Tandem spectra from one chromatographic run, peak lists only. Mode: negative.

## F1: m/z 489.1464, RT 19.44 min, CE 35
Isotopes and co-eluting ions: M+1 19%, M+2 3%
147.0179 (999)  429.0544 (348)  308.1384 (346)  224.8207 (232)  315.1007 (207)  333.1568 (202)  459.4224 (202)  470.9989 (190)  368.9770 (179)  231.0336 (151)  393.4223 (134)  442.7173 (95)  387.4394 (85)  403.1350 (85)  161.1635 (78)  323.0066 (77)  220.1194 (77)  191.0152 (73)  458.4122 (56)  444.8954 (55)  399.3924 (48)

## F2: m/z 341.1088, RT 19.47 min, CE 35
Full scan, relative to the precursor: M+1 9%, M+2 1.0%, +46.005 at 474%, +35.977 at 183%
161.0523 (999)  297.1751 (432)  179.0060 (349)  322.9324 (332)  221.0556 (314)  241.0518 (220)  100.9903 (162)  250.7661 (150)  294.9643 (111)  152.8804 (110)  269.1129 (101)  311.0112 (82)  280.8777 (52)  112.9754 (39)

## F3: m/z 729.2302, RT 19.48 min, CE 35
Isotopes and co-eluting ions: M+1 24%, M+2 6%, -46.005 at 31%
545.4880 (999)  385.2938 (678)  669.5891 (616)  386.1549 (406)  668.3370 (322)  386.7921 (319)  712.7537 (211)  691.0093 (158)  600.4883 (127)

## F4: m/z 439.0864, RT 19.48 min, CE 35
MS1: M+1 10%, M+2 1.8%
420.9002 (999)  403.3146 (805)  160.9654 (677)  178.9348 (547)  379.0087 (526)  392.9377 (359)  377.0548 (329)  327.1476 (315)  349.2457 (301)  259.2436 (178)  409.0444 (165)  395.4736 (147)  277.0251 (140)  350.3110 (123)  361.1694 (117)  261.2063 (108)  375.0923 (74)  319.2430 (58)

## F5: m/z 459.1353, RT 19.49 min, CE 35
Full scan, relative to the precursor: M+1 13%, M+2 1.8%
412.0930 (999)  313.0085 (567)  443.4647 (446)  341.1489 (261)  327.1023 (217)  179.0317 (216)  269.8777 (157)  359.9026 (154)  327.9908 (152)  369.7114 (138)  329.3960 (138)  442.0343 (100)

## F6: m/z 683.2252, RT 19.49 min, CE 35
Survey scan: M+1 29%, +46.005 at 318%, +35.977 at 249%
565.0613 (999)  520.9442 (967)  551.9565 (706)  623.1014 (661)  388.2363 (577)  443.2327 (515)  563.2152 (385)  473.2827 (338)  592.9745 (315)  568.4671 (314)  340.9307 (259)  493.2667 (148)

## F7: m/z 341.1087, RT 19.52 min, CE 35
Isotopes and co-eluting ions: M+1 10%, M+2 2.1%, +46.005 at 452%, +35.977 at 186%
160.9997 (999)  240.9724 (950)  178.8943 (842)  295.1512 (833)  323.2594 (496)  280.9236 (269)  100.9163 (227)  118.9170 (227)  270.9223 (199)  221.2108 (146)  281.7708 (126)  269.2706 (71)  326.2672 (65)  297.0551 (61)

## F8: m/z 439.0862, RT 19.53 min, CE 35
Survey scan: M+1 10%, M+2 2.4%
379.0666 (999)  403.2403 (989)  392.9013 (724)  421.2423 (632)  161.0209 (601)  358.1160 (352)  349.3229 (290)  385.1783 (230)  259.0102 (202)  134.8755 (188)  341.1875 (179)  377.4395 (165)  350.9415 (156)  282.1916 (136)  382.2235 (120)  142.9853 (108)  327.3608 (95)  179.0160 (91)  307.2318 (91)  298.3108 (74)  420.0171 (59)  368.0705 (46)

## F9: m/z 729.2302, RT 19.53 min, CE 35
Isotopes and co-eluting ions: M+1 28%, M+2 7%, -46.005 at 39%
609.1298 (999)  387.2121 (804)  357.2098 (743)  711.4451 (557)  385.3608 (330)  413.1776 (303)  552.0515 (221)  611.1055 (162)  631.3583 (152)  388.3653 (150)  709.3215 (103)  638.8350 (101)

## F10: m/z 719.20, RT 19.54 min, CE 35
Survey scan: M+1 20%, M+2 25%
377.2483 (999)  620.4832 (271)  490.8362 (168)  655.5551 (137)  467.1718 (134)  700.3904 (132)  632.2183 (126)  586.7767 (101)  681.9468 (97)  621.1719 (91)  658.8354 (90)  589.2097 (56)  675.6603 (36)

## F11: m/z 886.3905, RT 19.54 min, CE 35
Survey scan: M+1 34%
868.5046 (999)  824.3397 (362)  842.4684 (266)  454.2513 (86)  436.3063 (47)  669.4531 (24)

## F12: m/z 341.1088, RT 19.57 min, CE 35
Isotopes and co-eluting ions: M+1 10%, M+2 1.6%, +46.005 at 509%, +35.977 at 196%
160.8936 (999)  322.8847 (766)  240.9244 (519)  169.1075 (413)  202.9968 (373)  297.3204 (335)  101.1018 (307)  178.9709 (261)  229.1501 (230)  283.1609 (213)  321.0933 (172)  260.9951 (125)  295.2827 (111)  278.9831 (68)

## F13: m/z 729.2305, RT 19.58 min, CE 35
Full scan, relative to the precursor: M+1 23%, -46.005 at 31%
669.4636 (999)  538.1033 (491)  387.1233 (456)  385.2247 (370)  702.2027 (307)  640.9758 (123)  609.3085 (116)  385.9746 (106)

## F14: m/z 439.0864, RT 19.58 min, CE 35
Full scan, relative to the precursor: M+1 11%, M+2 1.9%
160.9893 (999)  379.2052 (814)  421.3723 (459)  403.3537 (426)  178.9156 (421)  382.9548 (297)  349.1315 (235)  263.1445 (227)  395.1052 (189)  393.3057 (151)  361.1615 (149)  258.2131 (104)  259.1698 (66)

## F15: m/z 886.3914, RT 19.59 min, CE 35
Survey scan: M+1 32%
868.4276 (999)  824.3741 (419)  842.4305 (286)  454.2988 (67)  436.3231 (37)  374.2205 (30)

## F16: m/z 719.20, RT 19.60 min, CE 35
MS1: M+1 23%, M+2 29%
377.1669 (999)  455.9417 (458)  620.5977 (402)  629.1473 (376)  621.3353 (261)  613.0483 (255)  374.9630 (154)  475.4585 (137)  658.1754 (120)  680.1335 (96)  361.7809 (88)  659.3473 (87)

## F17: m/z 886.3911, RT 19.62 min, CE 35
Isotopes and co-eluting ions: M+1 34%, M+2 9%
868.4724 (999)  824.4915 (343)  842.4465 (282)  454.1727 (83)  436.2759 (31)  687.3928 (23)

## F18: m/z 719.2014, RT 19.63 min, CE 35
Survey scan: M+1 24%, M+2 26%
556.4393 (999)  634.3645 (840)  675.1031 (729)  620.4277 (472)  377.3124 (447)  343.0568 (397)  427.7278 (329)  601.2884 (282)  325.1458 (256)  658.8630 (223)  673.2010 (223)  361.1896 (206)  643.0291 (184)

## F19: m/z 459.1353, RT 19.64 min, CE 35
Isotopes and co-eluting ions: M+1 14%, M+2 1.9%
414.0985 (999)  372.3399 (701)  398.3999 (591)  347.1940 (479)  416.3133 (452)  161.1703 (368)  365.0682 (336)  300.1852 (246)  274.9846 (193)

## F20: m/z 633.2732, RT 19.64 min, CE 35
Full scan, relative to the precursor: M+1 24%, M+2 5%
589.3141 (999)  545.3627 (41)  460.3090 (22)

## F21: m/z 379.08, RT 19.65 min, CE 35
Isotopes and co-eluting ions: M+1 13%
160.9790 (999)  178.9294 (414)  340.9753 (202)  162.0031 (99)  142.9756 (78)  181.0098 (49)  280.9732 (47)  179.8751 (46)  333.1223 (45)  163.1272 (43)  342.3726 (35)  267.2383 (26)  335.0991 (24)  144.9296 (23)

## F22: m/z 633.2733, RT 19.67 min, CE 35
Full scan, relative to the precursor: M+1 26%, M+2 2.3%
589.3016 (999)  460.2456 (38)  545.4072 (36)

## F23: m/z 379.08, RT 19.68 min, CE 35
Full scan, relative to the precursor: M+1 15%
161.0186 (999)  178.9990 (478)  341.1699 (110)  161.9276 (74)  143.0587 (74)  262.9021 (45)  181.1394 (40)  291.1903 (40)  342.3334 (37)  319.2324 (26)  360.9618 (26)  180.0979 (24)  267.2016 (23)  343.2791 (21)

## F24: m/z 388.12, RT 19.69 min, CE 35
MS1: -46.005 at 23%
342.0301 (999)  341.3948 (539)  161.0387 (530)  162.0556 (516)  369.2880 (120)  241.2055 (106)  371.2456 (101)  339.3614 (58)  300.9024 (58)  264.2268 (50)  328.1596 (45)  178.9123 (42)  343.8984 (38)  179.9941 (35)  325.3276 (34)  344.9649 (31)  270.0514 (30)  323.9641 (24)  369.9178 (23)

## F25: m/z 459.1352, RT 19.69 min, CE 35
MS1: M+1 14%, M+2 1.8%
414.8184 (999)  401.2059 (932)  323.3349 (592)  361.1792 (564)  417.7444 (449)  365.3662 (313)  372.8499 (308)  355.0456 (275)  295.3290 (232)  424.1645 (228)  299.0994 (155)  371.0937 (134)  386.3742 (128)  143.0786 (113)  377.0466 (98)  443.9927 (87)  278.3343 (43)

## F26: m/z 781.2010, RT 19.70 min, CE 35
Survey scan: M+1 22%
762.3423 (999)  745.3834 (194)  640.8636 (149)  498.9884 (140)  409.2001 (94)  717.3446 (87)  297.0275 (80)  665.5322 (70)  744.2306 (53)  764.0192 (45)  763.4164 (43)  721.0646 (43)  707.6645 (41)

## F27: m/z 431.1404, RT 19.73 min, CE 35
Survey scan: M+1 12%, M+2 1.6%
160.9834 (999)  340.9455 (327)  179.0017 (325)  280.9308 (69)  262.7849 (48)  323.1456 (27)  143.0752 (22)

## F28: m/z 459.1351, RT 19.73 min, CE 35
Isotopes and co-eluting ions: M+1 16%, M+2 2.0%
443.0793 (999)  402.1024 (862)  401.0840 (798)  443.6817 (596)  340.9245 (448)  275.0168 (380)  370.8535 (369)  242.1094 (358)  298.8076 (352)  373.1379 (350)  235.0117 (294)  354.9001 (254)  361.1980 (197)  295.1614 (192)  258.7812 (186)  343.0016 (185)  376.9563 (164)  365.3956 (146)  281.2293 (142)  217.0191 (132)  415.1157 (131)  414.0362 (131)

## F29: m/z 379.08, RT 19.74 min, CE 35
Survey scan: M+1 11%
161.0373 (999)  178.9773 (514)  162.0737 (88)  162.9507 (79)  143.0612 (54)  250.7678 (29)  283.0367 (26)  341.0762 (25)  288.9126 (22)  294.9996 (21)  263.9066 (20)  342.6861 (20)

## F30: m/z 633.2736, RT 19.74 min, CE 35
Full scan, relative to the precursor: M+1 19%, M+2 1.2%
589.3607 (999)  545.4800 (66)  460.3262 (29)

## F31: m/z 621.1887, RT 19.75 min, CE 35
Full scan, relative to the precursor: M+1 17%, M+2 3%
503.2866 (999)  442.8087 (327)  340.8889 (258)  447.7315 (199)  602.9532 (175)  523.1783 (173)  425.0319 (148)  279.1947 (133)  421.1153 (124)  178.9286 (105)  589.4649 (70)  576.3810 (59)  278.1454 (47)  383.4365 (45)  380.3139 (34)  577.4267 (31)  513.0879 (31)  591.2320 (29)

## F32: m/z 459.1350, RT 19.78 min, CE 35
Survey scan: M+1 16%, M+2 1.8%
341.4529 (999)  359.9071 (491)  366.2019 (227)

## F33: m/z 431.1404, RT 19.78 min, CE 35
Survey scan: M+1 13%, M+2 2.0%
160.9762 (999)  341.1014 (401)  179.0496 (310)  143.1334 (166)  370.9315 (119)  262.9939 (49)  223.1143 (32)  385.3776 (27)  273.0283 (25)

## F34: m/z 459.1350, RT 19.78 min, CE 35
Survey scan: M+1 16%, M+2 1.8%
364.7982 (999)  401.1185 (608)  444.1834 (509)  443.0194 (469)  377.2083 (452)  361.0397 (448)  354.9839 (376)  414.9751 (375)  417.1867 (363)  340.9591 (330)  330.7522 (322)  275.1549 (285)  302.1360 (215)  217.2101 (210)  441.2356 (206)  340.2750 (180)  305.3115 (170)  400.2768 (165)  294.8332 (159)  365.4059 (156)  342.0378 (105)  178.8207 (102)

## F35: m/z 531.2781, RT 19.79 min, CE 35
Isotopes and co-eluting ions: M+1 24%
513.2897 (999)  409.3809 (68)

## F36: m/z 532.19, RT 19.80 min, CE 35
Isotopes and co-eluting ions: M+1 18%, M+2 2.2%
513.3204 (999)  514.3400 (282)  190.0703 (80)  409.3268 (45)

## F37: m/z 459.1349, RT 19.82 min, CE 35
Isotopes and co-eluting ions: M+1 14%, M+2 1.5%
429.2816 (999)  340.9771 (882)  425.4557 (220)  412.7724 (146)

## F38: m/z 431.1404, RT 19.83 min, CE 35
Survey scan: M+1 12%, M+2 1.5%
161.0210 (999)  178.8996 (334)  341.1046 (319)  142.9407 (53)  281.0642 (46)  371.0632 (40)  413.3382 (37)  311.1490 (26)  322.9524 (21)

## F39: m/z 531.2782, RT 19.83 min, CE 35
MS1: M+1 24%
513.3096 (999)  409.3627 (62)

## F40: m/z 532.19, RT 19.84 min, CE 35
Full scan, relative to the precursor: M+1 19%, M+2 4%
513.3411 (999)  514.3361 (298)  190.0949 (59)  409.3790 (41)

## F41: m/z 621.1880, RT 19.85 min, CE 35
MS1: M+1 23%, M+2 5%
503.0899 (999)  585.3932 (512)  279.1400 (404)  340.9294 (338)  443.0400 (319)  383.1721 (234)  583.3170 (130)  576.5264 (109)  261.1003 (95)  484.8686 (84)  473.3019 (82)  424.9282 (60)  490.1766 (54)  562.9551 (54)  293.9774 (50)  323.2845 (47)  491.3469 (45)  505.7826 (41)

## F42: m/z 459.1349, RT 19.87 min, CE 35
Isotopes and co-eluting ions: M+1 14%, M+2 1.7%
413.3184 (999)  359.0264 (986)  441.4995 (986)  289.9752 (565)  307.9376 (545)  161.0358 (427)  341.1233 (423)  385.1815 (405)

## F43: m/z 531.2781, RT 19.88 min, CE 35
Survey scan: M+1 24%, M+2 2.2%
513.3168 (999)  409.2742 (49)

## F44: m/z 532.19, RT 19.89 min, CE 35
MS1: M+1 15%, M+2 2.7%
513.3063 (999)  514.3423 (303)  190.0706 (49)  409.3335 (44)

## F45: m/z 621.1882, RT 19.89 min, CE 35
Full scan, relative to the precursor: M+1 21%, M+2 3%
502.9674 (999)  585.2445 (261)  425.1294 (105)  262.4001 (92)

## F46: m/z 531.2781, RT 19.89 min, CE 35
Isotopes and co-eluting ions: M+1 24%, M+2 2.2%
513.3722 (999)  514.3353 (442)  189.9764 (75)  409.3944 (33)

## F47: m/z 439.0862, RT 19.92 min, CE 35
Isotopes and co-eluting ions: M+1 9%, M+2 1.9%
160.7960 (999)  178.9584 (588)  421.2904 (579)  276.9886 (326)  349.3087 (261)  321.1387 (230)  379.1836 (202)  395.0932 (107)  338.8832 (81)  333.2932 (79)  393.1556 (71)  422.1731 (61)  143.0075 (58)  218.2308 (49)  341.1117 (42)

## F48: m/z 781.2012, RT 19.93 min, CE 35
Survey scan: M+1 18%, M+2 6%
763.4667 (999)  503.2586 (774)  762.3627 (746)  625.1418 (522)  438.8457 (419)  264.1696 (288)  429.1539 (242)  719.3613 (178)

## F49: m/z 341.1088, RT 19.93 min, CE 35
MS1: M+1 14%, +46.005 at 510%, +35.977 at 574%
241.0070 (999)  280.8786 (627)  239.0780 (386)  161.0119 (215)  140.0552 (214)  115.0063 (214)  171.1649 (146)  222.7643 (140)  297.0871 (105)  322.8221 (97)  212.7861 (87)  197.0049 (77)  268.9994 (59)

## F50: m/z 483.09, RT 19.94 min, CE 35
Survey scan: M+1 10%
365.1011 (999)  423.2571 (942)  201.0153 (618)  245.0947 (321)  305.1690 (263)  275.0668 (255)  363.2149 (216)  156.9731 (91)  424.1594 (87)  303.1700 (65)  385.2166 (57)  321.0880 (48)  202.0994 (45)  463.2265 (34)  465.1004 (29)  405.2952 (26)  394.1138 (26)  437.0032 (23)  263.0591 (21)  318.7969 (20)

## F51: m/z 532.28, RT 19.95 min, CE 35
513.2951 (999)  514.3332 (393)  190.0140 (86)  409.3310 (47)

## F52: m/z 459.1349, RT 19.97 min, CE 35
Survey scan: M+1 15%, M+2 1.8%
359.9250 (999)  343.9090 (533)  441.2572 (502)  429.2977 (363)  416.7274 (356)  422.0303 (335)  415.6710 (314)  357.8322 (212)  442.0518 (179)  331.1065 (168)  321.9996 (148)  429.9980 (147)

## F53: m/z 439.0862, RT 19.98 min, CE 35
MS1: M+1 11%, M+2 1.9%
421.1767 (999)  349.0403 (545)  160.9849 (471)  179.1070 (282)  375.2858 (276)  403.2193 (268)  258.9432 (159)  348.0173 (90)  395.3229 (85)  378.9693 (62)  409.4129 (47)  352.9511 (47)  286.1134 (47)  311.1154 (47)  273.2310 (37)  339.1501 (34)  383.1426 (31)  183.0567 (28)  277.0957 (22)

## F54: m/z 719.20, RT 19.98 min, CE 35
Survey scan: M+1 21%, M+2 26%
491.3123 (999)  377.3342 (838)  375.2321 (522)  601.1624 (169)  527.5499 (140)  314.0828 (139)

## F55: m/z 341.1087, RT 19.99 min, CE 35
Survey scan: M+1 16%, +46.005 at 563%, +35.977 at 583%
240.9710 (999)  160.9924 (862)  322.9434 (588)  324.1432 (325)  223.2408 (246)  277.1438 (214)  221.2145 (155)  281.1486 (148)  210.9404 (140)  297.9777 (136)  253.1930 (116)  179.1861 (79)  254.9056 (56)

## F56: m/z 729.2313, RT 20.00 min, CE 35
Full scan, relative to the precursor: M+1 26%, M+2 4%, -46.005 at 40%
681.4390 (999)  711.3750 (550)  513.3698 (418)  495.2011 (417)  389.2291 (402)  551.1422 (257)  699.3871 (252)  600.5184 (229)  385.3201 (206)  367.2567 (200)  582.5553 (155)  583.4052 (140)  386.3101 (132)  710.5075 (124)  693.3459 (122)  366.1182 (110)  384.3279 (78)  682.5408 (51)  565.5176 (45)  669.3161 (42)  631.1643 (31)

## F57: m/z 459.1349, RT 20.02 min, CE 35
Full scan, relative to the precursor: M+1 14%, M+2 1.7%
414.7033 (999)  359.9346 (669)  413.9180 (320)  329.0276 (315)  383.9576 (300)  359.2133 (204)  441.7149 (203)  429.1224 (154)  360.8701 (118)  208.0784 (115)

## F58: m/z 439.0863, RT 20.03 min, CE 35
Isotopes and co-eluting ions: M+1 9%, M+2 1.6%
421.0976 (999)  403.1479 (622)  161.1114 (512)  259.0400 (470)  364.1652 (419)  277.1828 (412)  178.9783 (408)  379.1094 (361)  125.0539 (314)  349.3648 (306)  238.7887 (220)  403.8929 (199)  319.1938 (198)  375.2978 (156)  380.9754 (107)  339.9179 (99)  143.1146 (75)  339.1796 (60)

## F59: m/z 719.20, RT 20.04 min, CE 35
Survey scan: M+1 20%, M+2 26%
377.3119 (999)  620.3853 (632)  601.0770 (566)  682.3386 (464)  598.3889 (443)  664.9977 (312)  362.0999 (196)  659.0495 (156)  496.9008 (133)  492.5665 (108)

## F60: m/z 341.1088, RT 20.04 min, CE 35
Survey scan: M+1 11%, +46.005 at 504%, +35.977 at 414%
160.9566 (999)  221.0825 (328)  294.7257 (296)  178.8799 (284)  239.1441 (257)  241.0168 (254)  322.7755 (177)  222.9830 (168)  297.1418 (162)  311.1450 (91)  193.7879 (46)

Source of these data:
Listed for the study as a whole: food metagenome, blank sample
Instrument: LTQ-FT (Thermo Fisher Scientific)
Sample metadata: food: Yogurt; organism: food metagenome
Project: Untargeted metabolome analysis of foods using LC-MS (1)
